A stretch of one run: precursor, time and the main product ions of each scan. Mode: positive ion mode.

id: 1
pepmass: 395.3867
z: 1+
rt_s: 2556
masses: [123.136, 125.133, 137.135, 149.187, 151.113, 153.150, 165.161, 177.222, 191.197, 233.248, 339.228, 359.405, 377.379, 378.348]
heights: [13, 10, 6, 20, 10, 6, 7, 6, 24, 11, 17, 53, 100, 11]

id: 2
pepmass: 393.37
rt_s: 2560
masses: [95.085, 97.101, 109.101, 111.116, 113.059, 123.117, 137.132, 141.091, 151.148, 165.163, 179.179, 183.138, 375.361, 393.370]
heights: [24, 20, 37, 20, 14, 37, 42, 13, 20, 16, 14, 50, 38, 100]

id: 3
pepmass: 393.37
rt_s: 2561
masses: [123.101, 165.182, 225.220, 239.254, 249.270, 253.228, 267.253, 281.269, 295.301, 309.289, 337.320, 357.384, 375.378, 376.305]
heights: [7, 7, 8, 8, 9, 9, 11, 12, 11, 17, 11, 15, 100, 21]

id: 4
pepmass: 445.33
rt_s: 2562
masses: [83.063, 99.099, 132.104, 139.098, 141.130, 287.060, 289.086, 305.160, 307.259, 314.332, 333.316, 389.199, 427.335, 429.215]
heights: [13, 14, 38, 100, 61, 50, 69, 22, 73, 48, 27, 48, 79, 27]

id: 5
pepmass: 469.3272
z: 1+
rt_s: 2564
masses: [171.014, 203.111, 227.221, 259.161, 311.347, 329.173, 330.311, 339.096, 343.211, 368.329, 422.462, 450.504, 451.413, 452.452]
heights: [7, 7, 6, 8, 8, 100, 11, 11, 7, 22, 12, 16, 48, 36]

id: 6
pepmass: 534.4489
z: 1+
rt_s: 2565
masses: [432.386, 447.164, 448.216, 474.575, 476.484, 478.440, 488.363, 489.514, 498.417, 499.267, 506.815, 507.790, 516.543, 517.435]
heights: [6, 8, 8, 11, 12, 14, 8, 7, 6, 6, 8, 7, 100, 38]

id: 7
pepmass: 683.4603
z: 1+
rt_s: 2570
masses: [309.244, 370.370, 665.304, 666.401]
heights: [5, 20, 14, 100]

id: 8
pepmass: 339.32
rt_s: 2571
masses: [97.120, 111.122, 213.250, 227.277, 255.285, 269.245, 283.198, 321.332, 322.402]
heights: [4, 5, 4, 6, 6, 5, 6, 100, 18]

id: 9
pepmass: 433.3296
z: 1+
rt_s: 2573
masses: [99.090, 127.090, 141.114, 148.999, 195.155, 275.087, 289.104, 293.156, 307.204, 415.398]
heights: [19, 69, 74, 51, 5, 100, 100, 34, 34, 15]

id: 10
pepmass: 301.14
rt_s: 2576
masses: [240.232, 245.078, 249.843, 251.016, 282.316, 301.140]
heights: [2, 1, 1, 1, 2, 100]

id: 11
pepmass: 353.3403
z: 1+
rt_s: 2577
masses: [95.085, 97.101, 107.085, 109.101, 111.080, 111.116, 121.101, 123.117, 125.095, 135.117, 149.132, 163.147, 303.304, 335.330]
heights: [55, 56, 19, 69, 15, 46, 32, 37, 17, 32, 35, 23, 15, 100]

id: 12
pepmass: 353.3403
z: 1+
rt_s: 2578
masses: [111.144, 123.152, 149.151, 191.235, 265.270, 269.322, 283.305, 285.298, 293.360, 295.353, 297.352, 317.375, 321.337, 335.346]
heights: [7, 6, 7, 6, 7, 8, 12, 56, 6, 9, 7, 37, 62, 100]

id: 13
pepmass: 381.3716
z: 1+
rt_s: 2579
masses: [213.189, 227.155, 241.273, 255.291, 269.178, 283.278, 297.305, 307.373, 321.371, 325.226, 345.400, 349.378, 353.335, 363.347]
heights: [5, 9, 8, 8, 13, 5, 6, 6, 5, 28, 11, 9, 5, 100]

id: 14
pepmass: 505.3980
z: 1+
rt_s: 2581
masses: [351.382, 377.231, 417.284, 445.409, 447.488, 449.161, 459.476, 469.509, 487.534, 488.472, 496.903]
heights: [5, 7, 5, 6, 6, 18, 5, 8, 100, 9, 5]

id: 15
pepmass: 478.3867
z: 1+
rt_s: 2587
masses: [432.237, 433.329, 460.445, 461.452, 462.468]
heights: [7, 100, 32, 10, 9]

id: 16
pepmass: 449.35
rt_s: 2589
masses: [86.096, 99.106, 123.099, 141.155, 142.147, 143.177, 289.171, 290.136, 291.146, 307.206, 308.214, 309.233, 413.439, 431.449]
heights: [13, 18, 17, 52, 41, 11, 12, 28, 33, 15, 53, 63, 11, 100]

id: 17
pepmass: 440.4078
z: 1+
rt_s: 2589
masses: [283.263, 300.289, 340.320, 384.346, 440.409]
heights: [14, 17, 72, 3, 100]

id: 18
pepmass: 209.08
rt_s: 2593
masses: [149.052, 167.083, 182.220, 191.068]
heights: [100, 54, 8, 92]

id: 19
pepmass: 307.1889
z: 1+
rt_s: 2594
masses: [71.095, 149.067, 167.037, 251.103, 289.262]
heights: [14, 100, 59, 6, 29]

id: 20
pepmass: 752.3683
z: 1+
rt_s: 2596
masses: [184.017, 364.283, 387.221, 392.309, 611.511, 625.514, 626.567, 628.672, 676.701, 693.674, 717.403, 733.666, 734.649, 735.597]
heights: [100, 12, 11, 24, 26, 15, 23, 12, 10, 16, 16, 9, 26, 16]

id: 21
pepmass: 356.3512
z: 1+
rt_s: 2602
masses: [326.363, 338.377, 339.329]
heights: [14, 27, 100]

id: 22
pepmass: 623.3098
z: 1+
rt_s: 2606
masses: [267.287, 322.005, 511.251, 567.302, 605.620, 606.289]
heights: [16, 9, 12, 100, 9, 27]

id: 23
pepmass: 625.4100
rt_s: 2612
masses: [201.084, 251.085, 339.243, 341.136, 411.346, 503.435, 515.355, 517.343, 533.382, 568.421, 569.329, 607.395, 608.365]
heights: [5, 13, 23, 10, 7, 8, 30, 37, 44, 5, 27, 100, 10]

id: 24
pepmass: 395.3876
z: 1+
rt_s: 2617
masses: [95.085, 97.101, 107.085, 109.101, 111.116, 121.101, 123.117, 125.096, 135.117, 137.132, 149.132, 151.148, 191.179, 395.388]
heights: [40, 38, 21, 100, 30, 24, 55, 24, 13, 27, 40, 29, 13, 13]

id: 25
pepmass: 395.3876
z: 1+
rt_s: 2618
masses: [109.124, 111.091, 123.095, 149.131, 151.182, 177.136, 191.158, 193.228, 205.242, 233.195, 339.289, 359.423, 377.371, 378.447]
heights: [14, 10, 12, 23, 10, 5, 23, 6, 4, 9, 8, 41, 100, 6]

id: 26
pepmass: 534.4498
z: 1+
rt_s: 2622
masses: [410.451, 423.262, 434.518, 447.334, 462.413, 474.409, 478.326, 479.213, 489.460, 498.550, 499.371, 506.512, 516.517, 517.482]
heights: [6, 4, 7, 14, 7, 10, 12, 12, 6, 10, 5, 9, 100, 44]

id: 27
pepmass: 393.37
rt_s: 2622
masses: [95.085, 97.101, 109.101, 111.117, 123.117, 137.132, 141.091, 151.148, 165.127, 165.164, 179.179, 183.138, 375.361, 393.371]
heights: [32, 24, 46, 27, 47, 57, 17, 28, 17, 23, 23, 56, 52, 100]

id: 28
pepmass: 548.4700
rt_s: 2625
masses: [210.209, 348.388, 394.436, 436.446, 437.308, 474.692, 475.534, 489.534, 490.458, 493.254, 513.415, 520.656, 530.492, 531.461]
heights: [7, 9, 6, 4, 7, 5, 5, 5, 7, 100, 21, 5, 56, 40]

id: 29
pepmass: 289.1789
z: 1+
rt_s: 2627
masses: [89.114, 107.147, 149.138, 177.223, 179.228, 191.211, 205.254, 219.162, 228.242, 229.118, 243.123, 271.262, 272.247, 289.182]
heights: [14, 80, 16, 40, 18, 15, 32, 14, 21, 15, 28, 100, 18, 25]

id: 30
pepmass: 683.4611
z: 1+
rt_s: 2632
masses: [279.276, 364.264, 370.421, 371.213, 428.918, 435.506, 553.286, 609.431, 625.365, 639.646, 647.592, 648.553, 665.448, 666.287]
heights: [11, 10, 100, 12, 16, 13, 12, 24, 20, 10, 16, 16, 75, 46]

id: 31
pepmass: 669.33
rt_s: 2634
masses: [295.336, 314.319, 339.925, 356.366, 590.450, 609.400, 613.409, 624.502, 630.744, 631.728, 649.349, 650.903, 652.108, 653.098]
heights: [74, 24, 26, 16, 9, 12, 14, 25, 17, 11, 10, 24, 100, 10]

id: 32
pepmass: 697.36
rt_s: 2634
masses: [146.981, 384.419, 514.458, 638.450]
heights: [7, 13, 88, 100]

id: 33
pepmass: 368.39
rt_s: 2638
masses: [255.227, 256.289, 270.326, 284.317, 298.274, 310.355, 311.335, 312.300, 318.385, 339.733, 350.368, 351.436, 353.308, 354.303]
heights: [6, 5, 70, 35, 5, 27, 18, 63, 7, 7, 100, 18, 37, 12]

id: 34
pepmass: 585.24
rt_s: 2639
masses: [118.104, 123.117, 177.182, 211.206, 231.995, 271.338, 330.902, 340.004, 340.320, 341.327, 478.047, 514.167, 529.340, 574.758]
heights: [15, 31, 13, 15, 15, 16, 18, 27, 100, 26, 13, 16, 48, 17]

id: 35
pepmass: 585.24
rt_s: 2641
masses: [211.170, 285.260, 340.345, 341.354, 445.764, 472.500, 473.520, 522.500, 527.444, 529.385, 541.449, 566.750, 567.719, 568.401]
heights: [23, 6, 41, 19, 7, 11, 6, 7, 12, 58, 10, 36, 100, 53]

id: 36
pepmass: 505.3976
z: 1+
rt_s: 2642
masses: [137.097, 239.252, 242.281, 267.296, 387.378, 449.426, 451.540, 469.395, 487.513]
heights: [4, 5, 4, 5, 5, 19, 8, 5, 100]

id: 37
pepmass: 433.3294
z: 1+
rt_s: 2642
masses: [85.079, 99.098, 127.078, 141.109, 148.989, 195.066, 275.088, 289.116, 293.134, 307.121, 415.411]
heights: [40, 16, 63, 76, 35, 12, 100, 90, 21, 24, 14]

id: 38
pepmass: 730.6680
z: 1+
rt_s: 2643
masses: [184.073, 185.077, 207.999, 284.331, 724.226, 730.663]
heights: [100, 11, 5, 14, 4, 9]

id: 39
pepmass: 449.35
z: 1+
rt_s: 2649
masses: [85.107, 99.076, 100.115, 141.102, 142.138, 143.152, 289.151, 290.154, 291.126, 307.191, 308.187, 309.179, 391.362, 431.404]
heights: [41, 28, 15, 100, 76, 20, 27, 72, 77, 15, 38, 55, 10, 48]

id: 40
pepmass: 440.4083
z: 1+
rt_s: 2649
masses: [283.263, 300.289, 340.320, 384.346, 440.409]
heights: [10, 14, 58, 3, 100]

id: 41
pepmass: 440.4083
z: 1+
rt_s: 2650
masses: [283.320, 300.316, 340.374, 384.455, 422.480, 423.510]
heights: [13, 19, 100, 8, 5, 6]

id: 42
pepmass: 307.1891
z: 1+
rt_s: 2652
masses: [71.105, 99.075, 149.024, 167.019, 251.016, 289.246]
heights: [9, 10, 100, 40, 6, 28]

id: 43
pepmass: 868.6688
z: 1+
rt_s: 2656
masses: [227.174, 255.235, 283.236, 387.315, 683.771, 850.719, 851.807]
heights: [62, 100, 5, 4, 4, 8, 7]

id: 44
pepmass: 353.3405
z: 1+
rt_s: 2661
masses: [95.085, 97.101, 109.101, 111.116, 121.101, 123.116, 137.132, 149.132, 151.148, 177.163, 191.179, 285.278, 297.147, 335.329]
heights: [71, 95, 86, 49, 20, 63, 39, 32, 25, 18, 20, 57, 41, 100]

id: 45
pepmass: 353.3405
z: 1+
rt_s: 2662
masses: [83.008, 125.155, 163.179, 193.214, 265.307, 283.137, 285.319, 297.203, 307.371, 311.382, 317.342, 334.747, 335.359, 336.332]
heights: [5, 8, 6, 6, 6, 7, 52, 11, 7, 8, 40, 6, 100, 8]

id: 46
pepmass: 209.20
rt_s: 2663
masses: [139.118, 149.023, 167.017, 191.028]
heights: [5, 100, 48, 99]

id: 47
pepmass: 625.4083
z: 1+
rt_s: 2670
masses: [201.114, 251.052, 339.296, 341.159, 411.313, 503.376, 515.368, 517.385, 533.363, 569.408, 607.435]
heights: [4, 12, 8, 8, 8, 7, 30, 38, 40, 9, 100]

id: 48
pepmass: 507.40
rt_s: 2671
masses: [447.405, 448.419, 451.329, 461.564, 471.384, 489.426, 490.393]
heights: [8, 9, 5, 6, 11, 100, 4]

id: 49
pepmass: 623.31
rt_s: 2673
masses: [267.225, 321.962, 511.268, 567.344, 606.122]
heights: [11, 8, 14, 100, 26]

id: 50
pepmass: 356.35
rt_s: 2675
masses: [300.316, 326.381, 338.396, 339.353]
heights: [4, 21, 47, 100]

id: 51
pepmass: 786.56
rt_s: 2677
masses: [184.090, 227.168, 255.238, 283.267, 284.301, 311.328, 312.347, 601.600, 645.628, 672.561, 756.468, 768.678, 769.828, 778.189]
heights: [26, 24, 29, 22, 9, 34, 6, 100, 5, 6, 20, 23, 23, 29]

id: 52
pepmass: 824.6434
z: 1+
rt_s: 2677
masses: [184.073, 199.169, 227.200, 255.232, 283.263]
heights: [27, 6, 97, 100, 8]

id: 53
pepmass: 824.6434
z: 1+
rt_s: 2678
masses: [184.027, 227.197, 255.234, 283.247, 639.676, 765.568, 806.639, 807.778]
heights: [6, 71, 100, 8, 7, 8, 15, 5]

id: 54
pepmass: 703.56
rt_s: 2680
masses: [184.055, 185.078, 186.055, 685.622]
heights: [100, 31, 12, 22]

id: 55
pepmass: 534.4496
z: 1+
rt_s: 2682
masses: [197.190, 406.425, 415.480, 433.250, 447.416, 474.424, 476.446, 478.393, 479.242, 488.539, 498.771, 499.402, 516.392, 517.471]
heights: [11, 15, 10, 9, 28, 10, 19, 24, 19, 13, 19, 12, 100, 75]

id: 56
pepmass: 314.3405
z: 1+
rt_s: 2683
masses: [296.340, 297.310]
heights: [100, 5]

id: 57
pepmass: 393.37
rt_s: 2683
masses: [95.085, 97.101, 109.101, 111.116, 113.059, 123.117, 137.132, 151.148, 165.127, 165.163, 179.179, 183.138, 375.361, 393.371]
heights: [34, 27, 49, 29, 18, 55, 67, 32, 18, 24, 21, 60, 57, 100]

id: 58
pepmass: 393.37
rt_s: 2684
masses: [225.194, 239.221, 249.252, 253.246, 267.213, 281.258, 295.258, 309.260, 323.296, 337.315, 347.382, 357.387, 375.398, 376.316]
heights: [7, 11, 9, 10, 13, 12, 14, 18, 12, 8, 8, 11, 100, 16]

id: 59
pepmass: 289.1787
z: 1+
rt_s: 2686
masses: [99.033, 106.086, 111.048, 121.100, 124.054, 126.962, 144.833, 144.842, 196.865, 197.938, 252.719]
heights: [37, 100, 36, 52, 42, 40, 39, 39, 45, 47, 41]

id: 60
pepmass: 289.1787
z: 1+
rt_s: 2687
masses: [114.140, 127.089, 137.160, 151.124, 201.102, 215.131, 219.218, 229.273, 230.288, 231.196, 271.296, 272.245, 273.234, 280.284]
heights: [14, 10, 17, 12, 17, 15, 13, 22, 23, 12, 100, 40, 13, 13]

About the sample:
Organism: Homo sapiens
Instrument: LTQ Orbitrap Velos
Material: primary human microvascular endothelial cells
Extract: MPLEx chloroform phase (lipids)
Method: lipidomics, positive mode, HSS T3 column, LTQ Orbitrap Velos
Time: 36 h
Treatment: icMERS-CoV infection
Data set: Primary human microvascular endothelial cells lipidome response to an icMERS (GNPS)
